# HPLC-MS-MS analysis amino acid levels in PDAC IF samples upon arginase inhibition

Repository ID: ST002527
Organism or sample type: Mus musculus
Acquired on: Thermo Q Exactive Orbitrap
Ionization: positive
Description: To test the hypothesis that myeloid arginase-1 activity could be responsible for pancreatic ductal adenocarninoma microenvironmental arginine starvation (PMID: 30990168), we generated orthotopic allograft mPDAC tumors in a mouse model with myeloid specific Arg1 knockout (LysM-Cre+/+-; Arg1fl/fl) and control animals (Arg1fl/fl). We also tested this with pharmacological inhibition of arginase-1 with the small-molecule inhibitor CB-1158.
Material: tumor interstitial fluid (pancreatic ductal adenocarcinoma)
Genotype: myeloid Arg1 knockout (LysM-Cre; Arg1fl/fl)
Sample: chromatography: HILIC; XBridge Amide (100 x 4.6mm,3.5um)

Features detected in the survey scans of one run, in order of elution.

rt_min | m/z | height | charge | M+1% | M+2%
4.75 | 192.1447 | 5.7e4 | - | - | -
4.75 | 193.4064 | 3.5e4 | - | - | -
4.75 | 192.1762 | 3.5e4 | - | - | -
4.75 | 121.9695 | 3.3e4 | - | - | -
4.77 | 192.1919 | 4.6e4 | - | - | -
4.77 | 374.7538 | 3.3e4 | - | - | -
4.80 | 84.0573 | 1.0e5 | - | - | -
4.80 | 159.1683 | 9.8e4 | - | - | -
4.80 | 109.0759 | 6.2e4 | - | - | -
4.80 | 141.1384 | 5.5e4 | - | - | -
4.80 | 353.2314 | 3.4e4 | - | - | -
4.80 | 372.7567 | 3.3e4 | - | - | -
4.83 | 277.1044 | 7.4e5 | 1 | 11 | 6
4.83 | 261.1306 | 4.8e5 | 1 | 11 | -
4.83 | 233.0783 | 3.8e5 | 1 | 8 | 8
4.83 | 305.1565 | 3.0e5 | 1 | 14 | -
4.83 | 192.1500 | 2.9e5 | - | - | -
4.83 | 343.2583 | 1.0e5 | 1 | 25 | -
4.83 | 298.8242 | 1.0e5 | - | - | -
4.83 | 297.2015 | 7.7e4 | - | - | -
4.83 | 282.8504 | 5.8e4 | - | - | -
4.83 | 125.0819 | 5.0e4 | - | - | -
4.83 | 192.1286 | 4.9e4 | - | - | -
4.83 | 236.1661 | 4.9e4 | - | - | -
4.83 | 203.1830 | 4.7e4 | - | - | -
4.83 | 239.2225 | 4.7e4 | - | - | -
4.83 | 314.2317 | 3.8e4 | - | - | -
4.83 | 316.7956 | 3.6e4 | - | - | -
4.85 | 90.0549 | 8.5e5 | - | - | -
4.85 | 217.1044 | 3.6e5 | 1 | 9 | -
4.85 | 398.3117 | 3.5e5 | 1 | 20 | -
4.85 | 491.2985 | 3.1e5 | 1 | 29 | -
4.85 | 470.3692 | 9.1e4 | - | - | -
4.85 | 271.8055 | 5.3e4 | - | - | -
4.85 | 253.1751 | 4.0e4 | - | - | -
4.85 | 196.9643 | 3.9e4 | - | - | -
4.88 | 212.1177 | 3.6e4 | - | - | -
4.88 | 459.3508 | 3.6e4 | - | - | -
4.88 | 363.2440 | 3.2e4 | - | - | -
4.92 | 473.2637 | 7.6e5 | 1 | 25 | -
4.92 | 434.3117 | 5.1e5 | 1 | 20 | -
4.92 | 445.2324 | 1.9e5 | - | - | -
4.92 | 394.2888 | 1.5e5 | - | - | -
4.92 | 414.2147 | 1.3e5 | - | - | -
4.92 | 453.1664 | 1.2e5 | - | - | -
4.92 | 314.7982 | 6.8e4 | - | - | -
4.92 | 398.2405 | 5.7e4 | - | - | -
4.92 | 212.9381 | 4.6e4 | - | - | -
4.95 | 453.3426 | 4.6e5 | - | - | -
4.95 | 362.2407 | 1.4e5 | - | - | -
4.95 | 287.2348 | 3.2e4 | - | - | -
5.00 | 141.1132 | 1.2e5 | - | - | -
5.07 | 358.3672 | 2.2e5 | 1 | 22 | -
5.10 | 86.0235 | 3.5e4 | - | - | -
5.12 | 208.1539 | 4.9e4 | - | - | -
5.12 | 383.8017 | 3.8e4 | - | - | -
5.12 | 488.4326 | 3.5e4 | - | - | -
5.17 | 426.7945 | 8.5e4 | - | - | -
5.17 | 126.0773 | 6.4e4 | - | - | -
5.19 | 240.8658 | 3.0e5 | - | - | -
5.19 | 224.8919 | 2.5e5 | - | - | -
5.19 | 325.8431 | 1.3e5 | - | - | -
5.19 | 341.8170 | 1.0e5 | - | - | -
5.19 | 208.9182 | 8.6e4 | - | - | -
5.19 | 111.0664 | 7.7e4 | - | - | -
5.19 | 309.8692 | 7.1e4 | - | - | -
5.19 | 96.0555 | 6.9e4 | - | - | -
5.19 | 372.2584 | 5.3e4 | - | - | -
5.19 | 180.1091 | 5.3e4 | - | - | -
5.19 | 410.8204 | 5.2e4 | - | - | -
5.19 | 226.8901 | 4.8e4 | - | - | -
5.19 | 327.8410 | 3.2e4 | - | - | -
5.22 | 123.9406 | 4.4e5 | - | - | -
5.22 | 107.9667 | 9.5e4 | - | - | -
5.22 | 242.8640 | 7.7e4 | - | - | -
5.22 | 184.0601 | 5.3e4 | - | - | -
5.22 | 148.9932 | 4.9e4 | - | - | -
5.22 | 164.9671 | 4.7e4 | - | - | -
5.22 | 442.7681 | 4.5e4 | - | - | -
5.22 | 394.3521 | 4.1e4 | - | - | -
5.22 | 444.3312 | 3.5e4 | - | - | -
5.24 | 141.9127 | 1.7e5 | - | - | -
5.24 | 194.0656 | 5.5e4 | - | - | -
5.24 | 182.0812 | 4.6e4 | - | - | -
5.24 | 81.0471 | 3.8e4 | - | - | -
5.27 | 286.2482 | 9.3e4 | - | - | -
5.27 | 416.2845 | 8.2e4 | - | - | -
5.27 | 177.0390 | 5.4e4 | - | - | -
5.27 | 166.0973 | 5.2e4 | - | - | -
5.27 | 437.2140 | 4.9e4 | - | - | -
5.27 | 300.8216 | 4.8e4 | - | - | -
5.27 | 253.1326 | 4.8e4 | - | - | -
5.27 | 438.3782 | 4.4e4 | - | - | -
5.27 | 280.0962 | 4.3e4 | - | - | -
5.27 | 399.7753 | 4.2e4 | - | - | -
5.27 | 100.0392 | 3.7e4 | - | - | -
5.27 | 482.4041 | 3.6e4 | - | - | -
5.29 | 346.3308 | 6.8e5 | 1 | 20 | -
5.29 | 79.0290 | 4.9e5 | - | - | -
5.29 | 235.2729 | 3.2e5 | 1 | 12 | -
5.29 | 330.3360 | 1.4e5 | 1 | 21 | -
5.29 | 207.1238 | 1.1e5 | - | - | -
5.29 | 460.3108 | 9.5e4 | - | - | -
5.29 | 374.3621 | 8.5e4 | 1 | 23 | -
5.29 | 130.0650 | 6.6e4 | - | - | -
5.29 | 316.3204 | 6.5e4 | - | - | -
5.29 | 172.0968 | 5.0e4 | - | - | -
5.29 | 356.3517 | 4.9e4 | - | - | -
5.29 | 199.8700 | 4.4e4 | - | - | -
5.29 | 230.1396 | 4.3e4 | - | - | -
5.29 | 181.1696 | 3.5e4 | - | - | -
5.29 | 150.0548 | 3.4e4 | - | - | -
5.29 | 91.0582 | 3.3e4 | - | - | -
5.31 | 291.1200 | 1.0e5 | - | - | -
5.31 | 372.3467 | 1.0e5 | 1 | 29 | -
5.31 | 481.2400 | 8.5e4 | - | - | -
5.31 | 173.0782 | 7.5e4 | - | - | -
5.31 | 466.1743 | 5.5e4 | - | - | -
5.31 | 328.3204 | 4.9e4 | - | - | -
5.31 | 344.3150 | 4.2e4 | - | - | -
5.31 | 332.3151 | 3.6e4 | - | - | -
5.31 | 135.0664 | 3.2e4 | - | - | -
5.34 | 318.2996 | 1.5e5 | - | - | -
5.36 | 288.2895 | 2.0e5 | - | - | -
5.36 | 270.1909 | 9.9e4 | - | - | -
5.36 | 253.1644 | 7.5e4 | - | - | -
5.39 | 258.2789 | 8.5e5 | 1 | 16 | -
5.39 | 431.2394 | 4.5e5 | - | - | -
5.39 | 300.2892 | 4.4e5 | - | - | -
5.39 | 299.1611 | 2.6e5 | - | - | -
5.39 | 96.8021 | 2.5e5 | - | - | -
5.39 | 242.2839 | 2.5e5 | - | - | -
5.39 | 314.2169 | 2.5e5 | - | - | -
5.39 | 335.2207 | 2.1e5 | - | - | -
5.39 | 358.2425 | 2.0e5 | - | - | -
5.39 | 298.3463 | 2.0e5 | - | - | -
5.39 | 402.2689 | 1.8e5 | - | - | -
5.39 | 446.2937 | 1.7e5 | - | - | -
5.39 | 318.2787 | 1.7e5 | - | - | -
5.39 | 264.1076 | 1.5e5 | - | - | -
5.39 | 490.3205 | 1.4e5 | - | - | -
5.39 | 423.1976 | 1.4e5 | - | - | -
5.39 | 354.2744 | 1.4e5 | - | - | -
5.39 | 467.2241 | 1.4e5 | - | - | -
5.39 | 229.0703 | 1.3e5 | - | - | -
5.39 | 346.3096 | 1.3e5 | - | - | -
5.39 | 299.1488 | 1.3e5 | - | - | -
5.39 | 469.1948 | 1.3e5 | - | - | -
5.39 | 379.1728 | 1.3e5 | - | - | -
5.39 | 335.1457 | 1.3e5 | - | - | -
5.39 | 326.3769 | 1.2e5 | - | - | -
5.39 | 313.3207 | 1.2e5 | - | - | -
5.39 | 138.0912 | 1.1e5 | - | - | -
5.39 | 89.0590 | 1.0e5 | - | - | -
5.39 | 274.2737 | 9.8e4 | - | - | -
5.39 | 282.2789 | 8.0e4 | - | - | -
5.39 | 213.1596 | 5.6e4 | - | - | -
5.39 | 313.2367 | 5.5e4 | - | - | -
5.39 | 93.0446 | 4.7e4 | - | - | -
5.41 | 180.0686 | 8.9e5 | 1 | 7 | -
5.41 | 174.1487 | 7.9e5 | 1 | 7 | -
5.41 | 422.3254 | 7.0e5 | 1 | 26 | -
5.41 | 228.2683 | 6.1e5 | - | - | -
5.41 | 452.3726 | 5.2e5 | 1 | 24 | -
5.41 | 454.3887 | 4.7e5 | 1 | 25 | -
5.41 | 214.2526 | 4.5e5 | - | - | -
5.41 | 162.0581 | 3.4e5 | - | - | -
5.41 | 450.3586 | 3.0e5 | - | - | -
5.41 | 206.9817 | 3.0e5 | - | - | -
5.41 | 414.3567 | 2.7e5 | - | - | -
5.41 | 200.2370 | 2.7e5 | - | - | -
5.41 | 270.3151 | 2.6e5 | - | - | -
5.41 | 446.3243 | 2.6e5 | - | - | -
5.41 | 272.2945 | 2.5e5 | - | - | -
5.41 | 369.2855 | 2.5e5 | - | - | -
5.41 | 286.3098 | 2.3e5 | - | - | -
5.41 | 302.3049 | 2.1e5 | - | - | -
5.41 | 320.2943 | 2.1e5 | - | - | -
5.41 | 244.2632 | 2.0e5 | - | - | -
5.41 | 431.1769 | 1.9e5 | - | - | -
5.41 | 191.0078 | 1.9e5 | - | - | -
5.41 | 476.3721 | 1.6e5 | - | - | -
5.41 | 185.1282 | 1.5e5 | - | - | -
5.41 | 193.1563 | 1.4e5 | - | - | -
5.41 | 348.3247 | 1.4e5 | - | - | -
5.41 | 456.4039 | 1.3e5 | - | - | -
5.41 | 399.3573 | 1.3e5 | - | - | -
5.41 | 285.0367 | 1.1e5 | - | - | -
5.41 | 218.1899 | 1.1e5 | - | - | -
5.41 | 317.2109 | 9.9e4 | - | - | -
5.41 | 474.3560 | 9.2e4 | - | - | -
5.41 | 250.2009 | 8.7e4 | - | - | -
5.41 | 391.1877 | 6.6e4 | - | - | -
5.41 | 403.2082 | 6.4e4 | - | - | -
5.41 | 91.0517 | 6.4e4 | - | - | -
5.44 | 432.2794 | 9.6e5 | 1 | 19 | -
5.44 | 476.3055 | 7.8e5 | 1 | 20 | -
5.44 | 371.3261 | 4.5e5 | 1 | 19 | -
5.44 | 123.0487 | 2.3e5 | - | - | -
5.44 | 420.3096 | 1.1e5 | - | - | -
